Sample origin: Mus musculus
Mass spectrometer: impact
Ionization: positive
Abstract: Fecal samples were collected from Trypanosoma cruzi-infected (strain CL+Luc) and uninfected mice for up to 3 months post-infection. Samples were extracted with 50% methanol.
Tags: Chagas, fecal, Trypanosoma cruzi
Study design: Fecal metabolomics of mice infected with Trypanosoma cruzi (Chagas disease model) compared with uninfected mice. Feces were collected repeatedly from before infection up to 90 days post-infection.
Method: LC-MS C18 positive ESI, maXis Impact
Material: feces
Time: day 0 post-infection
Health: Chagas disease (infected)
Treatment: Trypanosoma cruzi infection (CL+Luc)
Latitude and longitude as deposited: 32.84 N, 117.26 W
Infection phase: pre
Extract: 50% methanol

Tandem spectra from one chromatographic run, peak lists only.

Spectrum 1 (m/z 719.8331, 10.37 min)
ProductMz	Relative
99.0865	536
115.0800	517
117.0957	1000
133.0907	283
151.0902	393
157.1076	316
157.1267	571
175.1368	987
186.1287	375
233.1753	384
389.2539	458
403.2527	265
409.2684	357
433.2740	377
435.2565	313
438.2863	374
447.2922	719
460.3022	277
461.2917	652
467.3087	307
490.3118	407
496.3307	324
505.3373	563
548.3546	335
549.3592	286
551.3358	318
563.3730	405
577.3852	296
621.4194	513
667.4193	426
679.4611	438
716.1428	321
716.4773	906
716.8093	961
717.1472	259
717.4852	619

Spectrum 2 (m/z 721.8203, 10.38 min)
ProductMz	Relative
87.0492	37
99.0854	44
117.0961	82
133.0914	44
157.1264	44
175.1362	63
186.1292	26
233.1767	36
374.2293	33
389.2527	50
403.2516	46
409.2682	36
431.2800	32
432.2717	63
435.2560	27
438.2948	49
447.2947	61
461.2940	44
467.3101	42
490.3155	51
491.3163	35
496.3299	44
504.3314	29
505.3364	35
525.3502	29
548.3572	28
548.8569	28
563.3770	48
577.3737	26
607.4012	28
621.4226	63
667.4245	30
679.4669	63
680.4698	27
721.8204	1000

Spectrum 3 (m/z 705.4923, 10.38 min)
ProductMz	Relative
87.0489	340
99.0859	506
108.0925	407
117.0955	845
157.1246	540
175.1377	1000
186.1290	356
226.9544	576
233.1807	774
331.2127	321
333.1928	438
380.2501	392
389.2543	527
391.2336	451
419.2595	358
438.2863	591
438.7926	374
439.2792	534
447.2935	752
449.2720	405
468.3022	438
497.3232	356
505.3323	758
507.3155	356
526.3397	370
555.3632	366
563.3735	740
607.4038	376
621.4193	461
623.3960	366
679.4590	774
681.4385	392
695.4512	316
702.1397	517
702.4700	796
702.8054	318

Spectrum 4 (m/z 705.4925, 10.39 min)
ProductMz	Relative
87.0495	287
99.0862	413
115.0802	485
117.0955	1000
133.0910	391
157.1071	290
157.1278	531
175.1369	549
233.1783	283
389.2509	486
391.2365	270
405.2470	259
409.2657	362
410.2604	244
410.7564	251
431.2825	252
433.2812	273
438.2910	351
439.2816	433
446.2848	296
447.2921	651
468.3033	371
496.3256	323
497.3197	280
505.3361	475
507.3124	289
525.3563	299
526.3461	274
563.3780	461
621.4174	410
623.3965	249
679.4572	392
681.4397	315
702.1434	352
702.4780	355
702.8060	285

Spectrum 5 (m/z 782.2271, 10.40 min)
ProductMz	Relative
99.0857	327
115.0805	261
117.0958	768
157.1073	346
157.1271	421
175.1371	1000
186.1295	407
215.1477	269
233.1780	581
313.2018	296
371.2428	269
380.2500	521
389.2534	639
409.2703	621
438.2884	887
438.7912	404
447.2950	555
467.3110	945
467.8109	345
496.3341	631
496.8330	407
505.3367	547
525.3534	532
525.8546	441
554.3741	510
554.8735	336
563.3784	516
583.3905	379
583.8995	250
621.4215	474
679.4592	645
680.4630	244
737.5035	658
738.5050	237
779.5183	290
780.5213	246

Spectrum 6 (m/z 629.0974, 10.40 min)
ProductMz	Relative
117.0954	58
175.1371	48
233.1759	37
313.2038	50
331.2096	42
371.2451	36
380.2449	33
380.7487	26
389.2553	88
409.2690	48
409.7742	24
429.2832	25
438.2914	52
438.7932	37
447.2946	115
448.3013	32
467.3128	45
467.8119	37
496.3318	36
505.3350	65
506.3420	27
563.3793	60
564.3741	23
621.4197	60
622.4219	24
627.4132	30
629.0969	1000

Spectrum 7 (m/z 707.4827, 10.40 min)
ProductMz	Relative
89.0659	46
99.0869	52
117.0960	91
157.1270	43
175.1375	61
177.1169	46
375.2395	45
380.2494	88
389.2485	72
409.2694	54
410.2590	68
431.2814	51
438.2894	64
439.2841	80
447.2950	85
449.2721	67
467.3083	61
468.2966	67
496.3306	52
497.3246	48
505.3408	93
507.3194	50
526.3422	78
563.3771	57
565.3568	51
584.3826	46
621.4212	79
623.4008	50
679.4625	77
681.4365	50
704.4716	47
707.4810	1000

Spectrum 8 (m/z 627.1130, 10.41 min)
ProductMz	Relative
117.0966	585
157.1258	207
158.9679	258
175.1365	398
186.1274	268
226.9569	273
233.1784	269
313.2000	303
331.2116	351
351.2278	267
371.2436	230
380.2490	516
389.2553	769
409.2712	557
409.7728	261
429.2826	229
438.2919	477
438.7942	360
445.2760	215
447.2946	1000
467.3128	342
496.3361	246
505.3353	702
506.3421	273
525.3508	333
563.3757	848
621.4205	771
624.0908	307
624.4296	308

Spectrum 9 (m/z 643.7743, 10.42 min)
ProductMz	Relative
99.0866	29
117.0963	56
157.1288	27
175.1378	37
375.2373	33
380.2497	32
389.2531	63
402.2615	38
409.2708	39
431.2866	47
433.2771	51
438.2921	26
447.2964	82
460.2997	30
467.3123	27
489.3256	35
489.8248	29
491.3224	59
496.3360	31
505.3349	48
518.3493	27
549.3634	48
563.3781	57
607.4030	54
621.4204	47
640.4161	35
640.9258	76
641.1869	99
641.4353	69
641.6918	60
641.9276	62
642.1760	48
643.7737	1000

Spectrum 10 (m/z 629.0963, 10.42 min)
ProductMz	Relative
117.0967	56
157.1088	41
175.1366	43
233.1797	24
313.2008	34
331.2127	36
351.2244	23
371.2449	34
380.2503	40
389.2532	79
409.2710	54
409.7736	35
429.2901	22
438.2912	58
438.7919	34
447.2960	102
448.2953	22
467.3088	39
467.8117	29
496.3320	40
503.3202	25
505.3377	68
506.3400	23
525.3514	28
525.8574	24
563.3764	71
564.3838	20
621.4200	92
622.4222	27
627.4136	24
629.0982	1000

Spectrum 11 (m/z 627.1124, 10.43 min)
ProductMz	Relative
99.0857	161
117.0968	515
157.1271	228
175.1378	458
186.1305	286
226.9548	188
233.1815	229
313.2015	347
331.2166	233
371.2461	193
380.2522	319
380.7498	162
389.2525	526
390.2561	180
409.2692	450
409.7739	143
438.2906	463
438.7967	245
447.2958	1000
448.2992	243
467.3102	365
467.8108	203
496.3304	339
496.8323	177
505.3374	693
506.3449	158
525.3515	165
563.3801	460
564.3779	199
621.4189	576
622.4245	300
624.4199	151

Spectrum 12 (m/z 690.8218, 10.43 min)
ProductMz	Relative
99.0866	124
117.0958	276
157.1271	211
175.1368	212
233.1790	135
347.2075	134
359.2255	123
371.2424	166
388.2447	133
389.2513	218
405.2481	165
417.2713	204
419.2659	146
424.2726	124
438.2880	194
446.2878	199
447.2914	260
467.3112	115
475.3043	175
496.3305	125
504.8329	119
505.3362	231
563.3765	250
579.3738	167
621.4176	161
637.4169	168
651.4328	158
665.4463	120
679.4637	257
680.4614	124
687.4676	174
687.8074	161
688.4657	767
688.7166	1000
688.9667	843
689.2159	448

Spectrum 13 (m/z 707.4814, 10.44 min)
ProductMz	Relative
99.0866	52
115.0801	55
117.0965	120
157.1278	46
175.1379	79
233.1785	44
313.2019	51
380.2513	74
381.2415	62
389.2538	105
391.2326	59
409.2672	75
410.2599	88
438.2898	68
439.2839	76
447.2954	111
449.2732	56
467.3114	78
468.3044	69
468.8041	48
496.3327	52
497.3238	92
505.3393	86
526.3409	48
526.8467	43
555.3648	55
563.3761	59
565.3578	47
584.3900	43
621.4203	89
623.3945	47
679.4601	53
680.4637	42
681.4364	62
705.4695	53
707.4810	1000

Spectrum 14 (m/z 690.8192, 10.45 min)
ProductMz	Relative
117.0972	388
157.1269	251
175.1365	332
233.1780	225
347.2066	148
371.2407	156
380.2494	161
388.2479	148
389.2553	312
405.2503	269
409.2722	155
417.2690	171
433.2812	131
438.2942	182
446.2888	227
447.2946	288
463.2927	249
475.3090	137
496.3375	209
504.3275	212
505.3373	298
521.3344	197
562.3687	155
563.3784	219
579.3710	197
607.4009	151
621.4160	212
637.4132	209
665.4413	127
679.4632	298
687.9667	147
688.4670	660
688.7182	1000
688.9653	751
689.2180	445

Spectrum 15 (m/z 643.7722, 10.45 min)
ProductMz	Relative
117.0966	36
331.2109	30
371.2456	32
373.2430	48
375.2378	44
380.2495	27
389.2542	56
402.2613	57
402.7626	29
409.2724	41
431.2829	40
433.2800	46
438.2876	24
447.2902	46
448.2986	27
460.3027	46
489.3223	41
491.3218	37
505.3329	45
549.3615	45
563.3806	66
607.4026	40
621.4199	70
640.4093	76
640.9278	92
641.1845	129
641.4343	133
641.6882	66
641.9301	97
642.1750	166
643.7733	1000

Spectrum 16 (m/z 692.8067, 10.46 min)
ProductMz	Relative
99.0865	48
115.0820	43
117.0953	67
133.0908	42
157.1259	38
175.1362	77
186.1292	49
347.2069	36
351.2267	41
380.2480	51
388.2462	74
389.2545	100
405.2477	66
409.2697	63
409.7721	40
417.2679	85
438.2914	61
446.2907	65
447.2955	104
463.2891	55
467.3151	55
475.3105	70
496.3305	43
504.3286	46
505.3381	84
533.3486	46
563.3754	78
579.3785	42
621.4181	97
637.4138	44
665.4461	50
679.4583	74
689.2155	79
689.4712	63
692.8048	1000

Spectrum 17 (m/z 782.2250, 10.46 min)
ProductMz	Relative
99.0865	342
115.0799	290
117.0965	876
157.1264	604
175.1382	910
186.1301	535
215.1487	456
233.1779	507
351.2321	282
371.2437	317
380.2461	491
389.2541	550
409.2679	679
409.7732	423
438.2907	789
438.7929	478
447.2981	984
467.3121	1000
467.8138	555
496.3364	664
496.8342	392
505.3362	883
525.3551	651
525.8570	340
554.3738	598
554.8755	326
563.3790	530
583.3930	489
612.4165	330
612.9155	284
621.4216	583
679.4600	690
737.5033	631
738.5068	352
756.1776	312
779.8544	342

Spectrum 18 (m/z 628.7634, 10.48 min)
ProductMz	Relative
117.0958	48
175.1371	40
233.1802	20
313.2011	31
322.2042	17
331.2126	31
351.2291	29
371.2446	27
380.2483	41
380.7510	16
389.2542	73
409.2694	52
409.7694	24
429.2847	21
438.2914	49
438.7922	23
447.2967	106
448.3015	26
467.3114	58
467.8159	22
496.3331	50
505.3364	84
506.3401	24
525.3528	27
554.3759	18
563.3796	77
564.3804	23
621.4201	99
622.4237	30
628.7631	1000

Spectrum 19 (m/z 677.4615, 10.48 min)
ProductMz	Relative
99.0859	46
117.0952	76
157.1094	35
157.1261	47
175.1369	65
186.1293	37
366.2357	45
371.2427	46
380.2481	54
389.2513	88
395.2545	55
409.2686	61
419.2616	67
424.2742	58
424.7774	33
438.2893	69
447.2949	104
453.2980	48
467.3125	48
477.3054	58
482.3185	68
496.8297	34
505.3354	80
511.3408	37
525.3533	45
535.3479	44
540.3533	45
563.3773	66
593.3888	47
621.4221	66
651.4296	46
675.2019	33
675.4493	54
677.4599	1000

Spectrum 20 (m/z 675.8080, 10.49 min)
ProductMz	Relative
99.0864	328
117.0968	1000
157.1091	317
157.1253	328
172.1132	326
175.1374	763
233.1810	576
351.2318	337
361.2228	388
380.2501	396
389.2533	791
409.2669	549
419.2642	448
424.2757	575
438.2903	741
447.2949	805
453.2979	408
453.7981	345
467.3127	602
477.3054	483
482.3169	414
496.3324	530
505.3384	649
525.8569	325
535.3442	336
540.3581	476
563.3781	723
593.3869	564
621.4186	607
622.4237	429
651.4288	466
672.7900	340
673.1307	515

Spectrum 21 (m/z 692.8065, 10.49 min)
ProductMz	Relative
99.0856	76
115.0790	43
117.0970	85
157.1274	43
175.1371	59
233.1789	46
359.2271	43
380.2484	56
388.2464	62
389.2548	117
405.2479	51
409.2730	62
417.2656	92
417.7671	48
438.2909	77
438.7888	39
446.2872	107
447.2966	96
463.2921	55
467.3117	50
475.3073	65
475.8083	46
496.3336	48
504.3280	64
505.3382	97
521.3343	52
533.3458	48
562.3723	50
563.3791	78
579.3726	52
621.4202	85
637.4178	50
679.4594	72
689.2201	76
689.4568	58
692.8065	1000

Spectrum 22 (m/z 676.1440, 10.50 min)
ProductMz	Relative
81.0367	302
99.0854	409
115.0814	383
117.0955	1000
157.1273	469
175.1377	595
186.1288	318
313.1999	336
361.2231	346
380.2473	468
389.2560	598
409.2689	543
419.2639	599
424.2757	468
438.2922	605
438.7929	374
447.2950	984
453.2958	539
467.3162	454
467.8148	316
477.3071	524
482.3161	552
505.3344	925
511.3428	417
525.3544	482
535.3486	302
540.3595	339
563.3764	595
593.3873	599
621.4198	621
651.4313	435
652.4320	301

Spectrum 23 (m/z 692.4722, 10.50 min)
ProductMz	Relative
117.0955	52
157.1287	27
175.1374	49
186.1269	26
313.2007	31
347.2056	27
359.2205	31
371.2418	30
380.2490	45
388.2483	43
389.2529	41
405.2471	27
409.2704	38
417.2645	52
438.2909	33
446.2870	50
447.2939	75
463.2888	40
475.3056	37
496.3336	31
504.3271	34
505.3357	69
521.3271	26
533.3488	26
562.3683	35
563.3797	56
579.3693	33
621.4188	58
622.4172	31
637.4093	30
679.4575	47
688.9671	94
689.2213	53
689.4662	51
689.7115	28
692.4711	1000

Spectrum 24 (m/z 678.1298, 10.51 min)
ProductMz	Relative
117.0963	101
157.1081	42
157.1266	41
175.1386	51
186.1298	75
313.2029	79
361.2207	56
366.2334	46
371.2430	53
380.2488	54
389.2539	91
395.2548	56
409.2706	73
419.2630	68
424.2758	70
438.2924	85
438.7962	49
447.2952	107
453.2932	58
467.3073	73
477.3073	51
482.3170	104
496.3290	65
505.3371	113
511.3344	72
535.3467	50
540.3570	56
563.3765	81
593.3867	65
621.4225	75
651.4309	67
675.4449	52
678.1304	1000

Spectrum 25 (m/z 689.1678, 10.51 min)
ProductMz	Relative
87.0500	375
99.0862	378
117.0966	1000
157.1095	343
157.1264	658
175.1372	744
313.2028	309
347.2076	330
380.2471	397
388.2458	325
389.2535	593
405.2489	322
409.2722	562
409.7722	311
417.2683	361
438.2955	622
438.7879	300
446.2902	720
447.2954	855
463.2888	387
467.3109	372
475.3074	452
496.3315	398
505.3331	754
521.3329	388
562.3718	490
563.3792	522
621.4201	600
637.4153	532
679.4587	711
686.7895	615
687.1271	800
687.4642	663

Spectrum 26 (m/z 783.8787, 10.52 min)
ProductMz	Relative
87.0497	41
99.0859	66
115.0798	53
117.0965	133
157.1082	65
157.1256	72
175.1370	73
186.1291	62
233.1775	75
351.2304	51
380.2489	98
380.7514	55
389.2552	115
409.2713	141
409.7698	55
429.2828	51
438.2923	130
438.7926	84
447.2947	116
467.3120	184
467.8135	110
496.3328	142
496.8367	81
505.3374	114
525.3540	145
525.8555	68
554.3718	118
554.8763	47
563.3778	88
583.3948	82
612.4203	60
621.4201	106
679.4614	104
737.5010	104
738.5097	46
783.8763	1000

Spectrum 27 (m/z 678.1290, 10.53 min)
ProductMz	Relative
115.0795	42
117.0959	93
157.1230	41
175.1374	68
313.1999	67
331.2143	46
361.2212	48
366.2329	48
380.2512	69
389.2528	90
395.2543	82
409.2700	76
419.2633	72
424.2743	97
424.7756	44
438.2899	101
447.2941	115
453.2927	75
467.3096	81
477.3016	85
482.3181	65
482.8173	57
496.3320	78
496.8313	46
505.3332	78
511.3338	65
525.3509	43
535.3440	58
540.3575	56
563.3759	73
593.3871	61
621.4178	82
622.4200	42
651.4279	63
678.1278	1000

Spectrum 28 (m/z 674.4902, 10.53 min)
ProductMz	Relative
99.0859	389
115.0795	396
117.0961	835
157.1249	522
175.1383	1000
233.1790	454
313.2021	401
361.2218	413
366.2319	521
380.2491	471
389.2534	946
395.2542	734
409.2693	661
419.2647	475
424.2740	704
431.2815	380
433.2801	382
438.2887	536
447.2937	969
453.2932	634
467.3112	732
477.3015	429
482.3148	569
496.3329	459
505.3358	902
506.3375	430
511.3393	523
525.3522	515
535.3467	465
540.3609	465
563.3790	557
593.3873	439
621.4199	552
651.4338	564

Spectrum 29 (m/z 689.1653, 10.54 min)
ProductMz	Relative
99.0845	462
115.0799	550
117.0952	942
133.0899	426
157.1265	468
175.1375	726
186.1289	522
233.1778	405
380.2454	567
389.2512	533
405.2468	596
409.2692	478
417.2711	538
438.2894	542
438.7936	560
447.2976	945
467.3116	538
475.3083	584
496.3329	539
504.3292	393
505.3305	910
521.3270	471
533.3524	416
554.3767	443
562.3642	371
563.3764	669
579.3710	483
583.3906	370
621.4160	804
637.4164	483
663.1198	489
663.4529	441
679.4530	612
686.7863	795
687.1258	1000
687.4614	866

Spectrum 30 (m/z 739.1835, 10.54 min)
ProductMz	Relative
99.0853	187
115.0800	287
117.0946	546
157.1268	391
175.1381	528
215.1511	145
233.1755	191
361.2193	149
389.2530	163
403.2576	192
438.2910	173
447.2875	240
477.3058	180
490.3113	155
505.3282	145
549.3607	147
563.3762	192
577.3758	150
609.3795	153
621.4166	159
667.4312	152
679.4608	237
680.4608	143
709.4801	150
725.4792	150
735.4843	285
735.8194	260
735.9973	369
736.1528	302
736.2401	255
736.4907	1000
736.7474	202
736.8322	369
736.9882	142
737.1553	185
737.5051	354
